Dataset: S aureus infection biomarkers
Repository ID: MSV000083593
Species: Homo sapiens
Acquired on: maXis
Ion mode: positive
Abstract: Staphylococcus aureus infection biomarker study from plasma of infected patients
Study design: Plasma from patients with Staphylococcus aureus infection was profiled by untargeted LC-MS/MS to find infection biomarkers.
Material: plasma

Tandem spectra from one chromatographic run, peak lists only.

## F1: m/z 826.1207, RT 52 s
144.0788 1
146.0610 3
159.0894 2
188.0702 49
189.0738 4
203.0506 1
205.0956 10
206.1003 3
227.0779 1
540.0070 2
621.8977 1
622.0286 100
623.0322 13
624.0316 2
644.0081 2

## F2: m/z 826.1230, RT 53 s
146.0611 4
188.0704 46
189.0740 6
205.0959 10
540.0058 2
621.8932 2
622.0284 100
623.0318 13
624.0245 3
644.0146 1

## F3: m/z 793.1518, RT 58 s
137.0939 4
154.0846 1
154.1222 24
155.1071 3
172.1326 100
173.1352 12
622.0295 1

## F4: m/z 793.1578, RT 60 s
119.0839 1
137.0961 4
154.1221 26
155.1049 2
155.1247 4
172.1326 100
173.1362 11
174.1356 1
622.0376 1

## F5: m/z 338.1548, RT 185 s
130.0570 4
185.0342 8
246.0663 4
248.1244 26
278.1362 7
302.1371 10
338.1585 100

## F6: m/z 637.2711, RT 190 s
84.0794 4
128.0702 8
130.0845 15
147.1113 10
189.1252 4
225.1243 23
255.1139 27
266.0807 4
268.0836 4
283.1066 52
284.1091 12
287.1231 24
288.1269 3
305.1312 7
323.1441 100
324.1469 11
587.2336 5
605.2433 7

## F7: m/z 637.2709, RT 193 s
130.0869 14
147.1110 10
225.1240 21
226.1074 4
255.1122 28
260.1118 5
283.1070 58
284.1122 10
285.1128 5
287.1244 20
288.1305 4
297.1249 6
305.1322 8
323.1456 100
324.1467 13
325.1519 5
587.2390 9
605.2381 11

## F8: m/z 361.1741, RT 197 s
149.0714 6
152.0718 47
168.0487 13
196.0407 30
199.1206 9
214.0501 11
214.1069 6
227.1174 42
228.1013 12
255.1112 25
256.1170 7
259.1415 13
269.1216 8
287.1378 100
288.1387 15
289.1383 6
329.1447 12
330.1460 10

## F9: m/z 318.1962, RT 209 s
132.0462 6
136.0728 4
149.0478 29
154.0517 4
160.0391 17
164.0690 30
192.0649 91
193.0688 14
198.0919 4
213.1029 9
224.0920 100
225.0942 15
241.0953 9
253.1038 7
255.1168 7
256.1012 4
258.1089 5
285.1226 34

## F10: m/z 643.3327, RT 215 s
193.0768 4
643.3329 100

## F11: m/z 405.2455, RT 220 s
89.0600 10
133.0846 7
163.0257 7
177.1170 8
189.0377 8
189.0700 6
207.0548 18
212.1300 9
238.9711 7
251.0821 24
259.0905 6
277.0925 17
279.0899 7
321.1185 6
325.1243 8
381.2007 7
403.2269 12
405.2460 100

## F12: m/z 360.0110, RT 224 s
120.0794 15
123.0839 8
150.0892 10
167.0959 7
169.1039 8
211.0867 10
227.1163 54
228.1042 18
237.1046 8
239.1153 9
255.1105 79
256.0969 7
256.1169 10
259.1369 10
267.1177 7
287.1377 100
288.1331 8
329.1521 17

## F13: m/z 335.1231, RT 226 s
148.0753 10
174.0894 12
175.0877 9
176.0700 11
190.0850 15
199.1210 9
203.0813 38
210.0917 11
212.0926 12
213.1029 9
218.0800 26
227.0815 13
227.1172 34
239.0800 16
240.0872 22
241.0940 12
255.1123 100
256.1156 22

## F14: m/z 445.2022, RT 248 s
158.0818 7
209.1261 7
223.1685 7
225.1064 10
226.0857 5
227.1139 7
240.1246 6
241.1340 14
255.1084 8
255.1515 6
257.1276 6
271.1398 5
281.1236 7
285.1270 7
287.1376 7
299.1382 100
300.1418 13
412.2867 9

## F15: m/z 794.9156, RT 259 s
158.0799 4
161.1327 2
175.1470 3
189.1649 2
201.1643 4
215.1782 3
238.1435 3
252.1591 4
321.2565 8
322.2604 2
339.2685 17
340.2722 6
414.2996 100
415.3029 29
416.3071 5
432.3103 10
433.3107 3
450.3227 3

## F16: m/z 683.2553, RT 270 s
172.0734 21
188.0686 26
190.0856 61
191.0865 29
205.0967 28
216.1008 19
233.0906 24
271.1058 22
299.1010 28
315.0962 100
315.1338 30
316.0966 21
317.1139 60
333.1443 78
443.1473 19
461.1570 51
511.1977 41
529.2050 34

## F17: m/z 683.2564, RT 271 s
172.0753 22
188.0697 34
190.0855 55
191.0807 28
199.0892 20
205.0966 27
231.1152 23
233.0936 17
271.1066 20
299.1046 22
315.0969 100
317.1134 66
333.1444 96
334.1449 28
461.1547 54
511.1944 42
529.2097 26
547.2154 18

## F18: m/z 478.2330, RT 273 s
192.1009 5
194.1174 6
227.1192 6
238.1078 5
269.1310 7
271.1091 8
285.1274 5
297.1219 100
298.1255 21
299.1400 9
313.1508 5
330.1625 7
332.1777 6
376.1627 5
390.1786 5
391.1895 4
404.1955 15
478.2337 79

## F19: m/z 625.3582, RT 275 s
290.9258 2
331.9538 2
353.9549 1
393.9727 3
395.2944 2
413.9768 2
415.9739 2
455.9880 3
457.9876 2
475.9980 2
477.9877 7
540.0059 12
541.0090 4
558.0162 4
559.0153 2
622.0294 100
622.9523 2
623.0327 32

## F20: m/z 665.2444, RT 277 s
188.0689 49
190.0816 11
205.0958 44
232.0819 15
233.0917 45
234.0971 18
269.0882 14
291.0981 18
299.1377 10
313.1143 10
315.0976 91
315.1310 100
316.1071 16
316.1370 20
333.1090 19
334.1184 9
443.1425 26
622.0305 11

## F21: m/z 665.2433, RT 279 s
187.0867 21
188.0700 62
205.0947 61
232.0862 18
233.0919 47
269.1270 24
291.0991 16
297.1231 36
299.1335 16
315.0974 78
315.1297 100
316.1376 26
333.1073 22
425.1348 20
443.1454 26
488.2941 27
528.1981 18
624.2831 18

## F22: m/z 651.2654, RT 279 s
190.0869 22
205.0976 18
255.1117 40
283.1089 19
284.1106 22
285.1251 22
299.1395 100
300.1401 19
301.1168 80
302.1246 28
317.1115 20
319.1242 21
327.1327 18
333.1426 33
427.1468 73
428.1580 17
445.1569 40
651.2667 40

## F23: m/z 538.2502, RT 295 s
299.1482 2
377.1143 3
502.2376 13
503.1964 2
503.2251 3
520.2402 16
521.2468 11
522.2451 5
535.3563 3
536.3511 3
538.2505 100

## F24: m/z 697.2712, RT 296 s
188.0729 17
190.0862 71
191.0825 25
205.0962 19
233.0898 17
271.1079 23
299.1037 21
315.1327 23
317.1125 41
329.1136 100
330.1134 22
331.1291 17
333.1454 100
334.1478 23
457.1617 14
475.1706 68
511.1976 24
529.2080 20

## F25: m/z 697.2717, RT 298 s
188.0719 28
190.0850 47
191.0820 17
205.0991 19
216.1028 15
231.1132 23
233.0889 21
299.1368 15
315.1346 25
317.1123 31
329.1142 100
330.1135 16
333.1448 76
334.1498 15
475.1716 36
476.1707 15
511.1981 35
529.2099 22

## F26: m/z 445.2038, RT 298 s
199.1226 11
210.0901 15
212.0977 14
225.1036 13
227.1180 96
228.1221 13
238.1121 10
241.1366 16
252.1057 9
269.1290 16
271.1464 22
272.1511 10
281.1282 35
282.1281 14
284.1193 9
287.1402 28
299.1385 100
300.1402 24

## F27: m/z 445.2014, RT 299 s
84.0805 4
210.0934 5
212.0916 5
225.1101 6
226.1193 5
227.1170 84
228.1212 15
239.1162 5
240.1297 6
241.1379 6
255.1578 4
269.1290 11
271.1425 8
281.1265 38
287.1390 30
299.0874 5
299.1377 100
300.1436 15

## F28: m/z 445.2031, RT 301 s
199.1219 5
212.0939 8
225.1016 5
225.1218 5
227.1178 100
228.1219 21
239.1167 6
240.1210 7
241.1328 13
257.1255 7
269.1280 13
271.1411 9
281.1283 35
282.1310 5
287.1378 43
288.1407 8
299.1386 100
300.1416 21

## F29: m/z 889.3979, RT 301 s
227.1163 8
269.1313 7
281.1279 98
282.1331 14
299.1400 80
300.1434 20
323.1471 12
352.1964 8
415.2282 11
493.2483 14
494.2498 8
573.2537 70
574.2583 21
585.2487 8
591.2656 43
592.2689 18
603.2637 100
604.2700 34

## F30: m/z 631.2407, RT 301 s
241.0967 15
255.1106 16
256.1157 8
269.0947 8
271.1053 7
271.1452 7
283.1082 15
284.1141 7
285.1270 7
299.1369 44
300.1394 13
301.1159 19
313.1510 7
345.1440 100
346.1486 16
347.1481 6
381.3142 16
454.1584 12

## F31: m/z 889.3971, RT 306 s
227.1188 8
269.1291 10
281.1288 87
282.1324 12
283.1427 10
299.1383 91
300.1400 11
323.1435 10
352.2014 7
493.2420 19
559.2767 6
573.2562 50
574.2667 15
591.2617 34
593.2745 6
603.2657 100
604.2768 19
605.2766 9

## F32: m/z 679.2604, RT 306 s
115.0397 12
188.0677 36
205.0979 14
233.0917 30
269.0931 14
287.1388 14
297.0912 11
298.1035 13
299.1429 15
315.1340 67
317.1213 9
329.1124 100
329.1534 18
347.1272 19
355.0906 12
457.1550 12
645.2365 10
676.3873 10

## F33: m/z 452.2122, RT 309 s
199.1214 6
212.0952 6
215.1811 6
227.1175 100
228.1184 14
239.1139 10
241.1352 7
253.1328 8
269.1278 11
271.1391 6
281.1315 17
285.1600 8
298.1289 6
301.1515 14
302.1587 6
313.1539 96
314.1594 18
321.2585 6

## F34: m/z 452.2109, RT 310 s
225.1202 7
226.1067 6
227.1181 96
228.1236 14
239.1191 10
240.1207 10
241.1352 10
253.1311 8
254.1363 8
269.1249 12
271.1429 7
281.1274 19
282.1328 5
285.1588 8
300.1406 6
301.1551 13
313.1536 100
314.1566 17

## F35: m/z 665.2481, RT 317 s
187.0882 10
188.0701 23
205.0943 13
215.0792 9
232.0819 9
233.0915 25
283.1084 9
299.1375 68
300.1417 14
313.1549 100
314.1570 23
315.0978 50
315.1328 30
316.1389 10
441.1696 21
459.1739 9
529.2118 8
587.2078 9

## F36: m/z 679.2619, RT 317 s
115.0394 14
162.0533 21
187.0860 18
188.0706 42
205.0967 20
233.0894 15
297.0845 23
301.1600 14
305.1151 23
313.1539 65
315.0983 18
315.1336 79
316.1336 21
329.1109 100
329.1455 23
347.1220 20
457.1581 44
511.1935 16

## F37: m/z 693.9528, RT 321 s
162.0568 11
205.0898 9
215.1780 10
238.1452 8
299.1387 11
313.1581 25
321.2553 10
329.1111 8
339.2697 18
414.3013 65
415.3046 30
472.3036 18
486.2499 14
488.2684 100
489.2702 35
506.2757 45
507.2804 15
524.2932 8

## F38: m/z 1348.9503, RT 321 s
339.2661 3
414.2312 3
414.3015 100
415.3043 27
416.3090 7
432.3095 70
433.3127 18
434.3270 5
450.2365 3
450.3208 37
451.3238 9
452.3061 3
464.2839 3
472.3001 13
473.2971 2
900.6687 2
954.5621 3
1297.2889 2

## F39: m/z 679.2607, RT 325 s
187.0865 8
188.0700 19
205.0982 13
232.0833 6
233.0922 17
269.1280 12
291.0971 7
297.0880 6
297.1232 12
301.1553 23
312.1252 6
315.0972 31
315.1316 10
316.0980 7
329.1481 100
330.1556 21
439.1501 6
457.1600 15

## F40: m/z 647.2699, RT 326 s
148.0725 3
190.0863 11
255.1129 6
283.1091 3
285.1204 3
299.1385 100
300.1430 18
301.1239 5
313.1522 12
314.1579 3
317.1133 3
326.1238 3
327.1334 5
331.1288 5
359.1607 3
441.1663 9
442.1698 3
443.1842 8

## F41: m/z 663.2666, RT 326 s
188.0695 8
205.0993 9
255.1126 20
283.1066 10
284.1174 14
299.1389 43
300.1435 8
309.2719 6
313.1542 100
314.1584 20
315.0965 12
315.1351 30
316.1398 17
333.1418 7
441.1640 35
442.1671 10
459.1783 12
527.2290 13

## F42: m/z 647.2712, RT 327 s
190.0859 6
205.0959 4
255.1129 10
271.1103 4
285.1237 4
286.1306 5
299.1382 100
300.1426 21
301.1185 8
327.1338 9
329.1513 4
331.1267 4
413.1713 5
441.1648 11
442.1705 4
443.1798 14
444.1812 4
647.2698 20

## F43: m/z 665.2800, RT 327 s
188.0724 8
255.1107 16
256.1176 8
283.1122 14
284.1142 8
299.1412 28
300.1382 7
313.1537 100
314.1570 23
315.1003 9
315.1349 34
316.1410 18
333.1453 15
441.1658 49
442.1693 13
459.1760 13
527.2244 9
665.2889 18

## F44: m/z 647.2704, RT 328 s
190.0857 6
205.0964 6
255.1121 11
271.1072 5
283.1108 4
285.1223 6
286.1309 5
287.1363 5
299.1384 100
300.1418 19
301.1177 9
327.1321 10
329.1486 5
413.1665 4
441.1661 15
442.1700 4
443.1811 11
647.2725 19

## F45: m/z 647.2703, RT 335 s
190.0856 8
205.0968 7
255.1127 9
271.1084 3
271.1434 4
285.1228 5
286.1310 6
299.1384 100
300.1418 19
301.1182 10
327.1334 9
329.1493 6
331.1273 5
413.1697 5
441.1650 14
442.1691 4
443.1804 11
647.2708 31

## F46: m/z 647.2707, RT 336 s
190.0858 6
205.0970 6
255.1129 10
271.1079 3
285.1227 4
286.1305 6
299.1384 100
300.1416 20
301.1187 9
327.1331 10
329.1482 5
331.1285 3
413.1707 5
441.1653 12
442.1692 4
443.1807 12
444.1852 3
647.2703 26

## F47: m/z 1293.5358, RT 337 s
129.1073 3
205.0952 4
299.1384 31
313.1118 4
313.1522 3
329.1439 4
441.1731 9
442.1745 3
443.1837 11
444.1864 5
481.1451 6
613.2581 4
631.2802 3
647.2690 100
648.1643 4
648.2817 29
649.2833 9
669.2527 3

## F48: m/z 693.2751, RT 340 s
162.0557 10
187.0882 17
188.0685 20
205.0970 17
269.1214 18
297.0894 10
297.1253 12
301.1518 30
313.1494 11
314.1530 10
315.0953 32
325.1164 12
329.1171 21
329.1506 100
330.1502 22
347.0986 16
471.1779 11
647.2607 11

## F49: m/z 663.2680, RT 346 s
188.0697 27
205.1010 18
215.0793 10
233.0923 20
255.1121 16
257.1266 10
269.0995 17
299.1366 100
300.1428 16
313.1541 91
314.1586 33
315.0945 31
315.1346 15
316.1061 13
327.1718 20
329.1484 40
457.1824 11
511.2001 10

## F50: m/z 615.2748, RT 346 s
225.0993 8
255.1139 9
256.1061 6
269.1265 8
271.1057 10
271.1437 8
283.1068 6
285.1242 31
297.1258 7
298.1273 10
299.1370 23
300.1421 8
301.1536 11
313.1543 100
314.1623 18
315.1686 11
597.2625 7
598.2831 9

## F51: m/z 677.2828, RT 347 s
188.0704 7
205.0934 6
233.0909 5
299.1396 25
301.1182 5
313.1545 100
314.1560 24
315.0931 7
315.1328 8
315.1621 4
329.0736 4
329.1129 7
329.1508 7
330.1555 4
355.1246 4
501.3409 4
511.1953 4
641.2351 4

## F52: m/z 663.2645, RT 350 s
188.0687 11
231.1111 32
233.0911 15
255.1113 35
283.1065 23
299.1367 24
301.1168 18
313.1175 16
313.1528 100
314.1604 14
315.0987 26
315.1320 40
316.1419 15
329.1474 16
333.1421 21
341.1100 12
527.2292 12
545.2405 21

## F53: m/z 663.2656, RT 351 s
188.0697 13
231.1123 42
233.0918 15
255.1112 83
283.1073 33
299.1372 22
301.1198 20
313.1536 100
314.1573 15
315.1014 27
315.1335 83
316.1384 23
329.1470 17
333.1427 17
341.1078 18
373.1388 29
527.2288 28
545.2377 31

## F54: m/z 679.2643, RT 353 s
188.0695 31
233.0914 25
255.1140 14
269.0896 11
269.1267 15
283.1086 9
291.0980 11
297.1230 10
301.1537 19
313.1526 35
314.1570 13
315.0973 36
315.1284 19
316.1402 10
329.1492 100
330.1530 19
455.1808 17
473.1873 10

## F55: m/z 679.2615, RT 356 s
162.0556 7
187.0883 8
188.0691 21
205.0966 14
215.0842 7
232.0846 11
233.0906 30
269.1277 12
291.0977 7
297.1234 9
301.1542 23
313.1517 19
315.0979 47
316.0990 10
329.1492 100
330.1511 22
543.2215 14
601.2268 7

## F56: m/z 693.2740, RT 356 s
115.0389 9
188.0716 16
205.0966 5
233.0922 12
255.1158 5
269.0875 4
269.1299 12
286.1281 4
297.0862 9
297.1221 15
301.1556 20
302.1570 5
329.1131 51
329.1486 100
330.1149 8
330.1508 23
347.1206 6
471.1703 10

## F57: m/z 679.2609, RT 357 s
162.0588 15
188.0694 35
205.0987 22
232.0778 11
233.0916 21
269.1240 15
297.1230 19
301.1551 34
313.1545 65
314.1535 11
315.0943 61
316.1032 16
329.1487 100
330.1506 26
457.1559 11
479.1430 12
543.2183 14
544.2095 11

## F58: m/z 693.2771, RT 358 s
115.0365 10
172.0765 6
215.1153 6
233.0803 6
233.0938 7
241.0941 7
241.1302 6
269.0982 7
269.1285 10
287.1362 6
297.1258 8
301.1530 22
329.1161 46
329.1462 100
330.1551 18
347.1194 7
453.1623 7
471.1765 7

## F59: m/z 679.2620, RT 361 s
187.0835 10
205.0952 9
233.0895 17
254.0712 9
255.1110 10
297.1204 9
299.1405 60
300.1414 17
301.1527 10
313.1546 100
314.1569 14
315.0966 27
315.1385 13
329.1094 17
329.1463 47
330.1543 13
351.1761 43
441.1650 11

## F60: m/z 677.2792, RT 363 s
187.0853 11
188.0706 22
205.0973 12
229.0974 8
233.0939 23
255.1155 11
269.1293 14
291.0935 8
297.1252 7
299.1312 12
301.1546 13
313.1562 100
314.1606 19
315.0981 40
315.1609 7
329.1503 95
330.1530 8
333.1079 8

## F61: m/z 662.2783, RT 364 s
188.0706 16
205.0973 6
227.1194 7
233.0916 14
255.1134 12
269.1260 10
297.1278 9
300.1434 6
301.1564 16
313.1540 100
314.1581 22
315.0970 22
315.1328 8
329.1484 47
330.1517 14
341.1491 11
455.1810 11
457.1974 9

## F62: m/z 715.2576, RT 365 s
184.0713 6
213.0988 8
252.0845 8
254.0685 6
309.1208 13
325.1174 5
327.1299 18
336.1068 5
351.1282 13
352.1346 8
353.1078 19
354.1141 7
493.1558 8
494.1528 5
511.1684 33
512.1759 8
637.2267 8
715.2566 100

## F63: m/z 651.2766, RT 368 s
149.1297 6
161.1353 6
165.0955 9
203.1859 7
205.1240 5
229.1945 5
237.1865 6
267.1107 7
286.1608 5
299.1365 12
301.1202 6
313.1523 8
338.1193 11
339.1306 100
340.1344 29
399.3226 33
413.1632 5
471.1650 7

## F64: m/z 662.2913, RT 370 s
190.0842 6
205.0962 5
255.1100 10
283.1104 4
299.1368 5
300.1449 5
313.1522 100
314.1558 24
315.1332 9
329.1457 5
331.1272 7
341.1480 9
427.1822 6
455.1770 14
456.1801 5
457.1926 11
458.1964 4
662.2864 14

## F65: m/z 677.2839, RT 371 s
184.0779 6
188.0718 13
233.0970 7
247.1078 4
255.0989 4
299.1417 8
301.1542 10
311.1421 5
313.1584 100
314.1632 18
314.2003 5
315.0987 15
316.0977 4
329.1170 9
329.1514 26
330.1237 5
357.2311 5
455.2872 5

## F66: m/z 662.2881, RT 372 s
190.0861 7
205.0968 5
255.1125 11
283.1077 5
299.1374 4
300.1455 6
313.1540 100
314.1576 23
315.1335 8
329.1496 4
331.1286 3
340.1398 4
341.1487 10
427.1854 5
455.1816 13
456.1841 4
457.1963 12
662.2896 12

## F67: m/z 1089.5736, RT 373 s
120.0794 5
136.0743 7
147.0800 4
184.0712 3
248.1242 7
335.1348 6
416.2112 9
417.2182 3
450.1728 4
478.1722 33
479.1771 100
480.1388 4
480.1840 22
481.1863 4
661.2854 3
683.2678 74
684.2720 26
685.2728 7

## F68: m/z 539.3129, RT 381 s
104.1059 47
105.1093 2
146.9814 21
176.9919 2
184.0714 10
216.9767 3
240.0985 4
337.2009 7
337.2741 14
338.2793 3
439.2177 4
455.1933 2
473.1972 9
483.2459 100
484.2522 5
502.2596 2
502.3262 10
503.3317 2

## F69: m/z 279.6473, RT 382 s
86.0956 12
104.1041 37
112.9899 18
121.0983 7
124.9974 29
131.0006 15
136.9284 24
149.0096 18
154.9403 10
162.9467 12
172.9510 26
180.9563 13
184.0729 100
185.0727 8
190.9622 49
198.9655 24
216.9771 44
228.9763 25

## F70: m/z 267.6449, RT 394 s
86.0937 13
104.1052 38
112.9913 17
118.9191 17
125.0003 18
131.0007 10
136.9294 12
149.0125 10
154.9402 18
162.9457 15
172.9510 24
180.9571 16
184.0731 100
190.9627 38
192.9552 10
198.9670 29
216.9785 43
228.9810 10

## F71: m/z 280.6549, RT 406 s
104.1048 12
112.9937 5
118.9173 5
121.0275 12
124.9975 10
130.9995 5
136.9280 7
149.0222 100
150.0256 12
154.9422 10
162.9451 10
163.0144 6
172.9574 7
184.0734 33
190.9650 9
198.9682 9
216.9772 24
228.9715 12

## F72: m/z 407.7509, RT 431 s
86.0948 8
124.9988 12
130.9996 9
140.9919 8
142.9985 8
151.0045 9
163.0185 18
170.9892 8
174.9873 8
184.0728 100
185.0497 7
189.0003 8
202.0451 7
203.0200 8
264.2701 31
334.1619 8
335.1757 8
336.1655 7

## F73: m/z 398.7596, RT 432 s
117.9603 5
124.9951 6
133.9684 5
163.0138 16
184.0699 14
198.9658 6
264.2664 9
281.1324 4
295.1820 5
313.2077 7
314.2105 5
319.1881 34
320.1974 8
331.2153 9
337.2018 100
338.2056 11
355.2177 7
360.2135 4

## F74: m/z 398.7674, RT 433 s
124.9962 18
163.0137 24
180.9594 7
184.0717 21
198.9660 6
239.0979 5
240.0302 4
257.1078 4
264.2648 6
313.1994 11
317.1707 5
319.1916 30
320.1978 9
331.2103 15
337.2021 100
338.2053 24
339.2212 7
355.2126 9
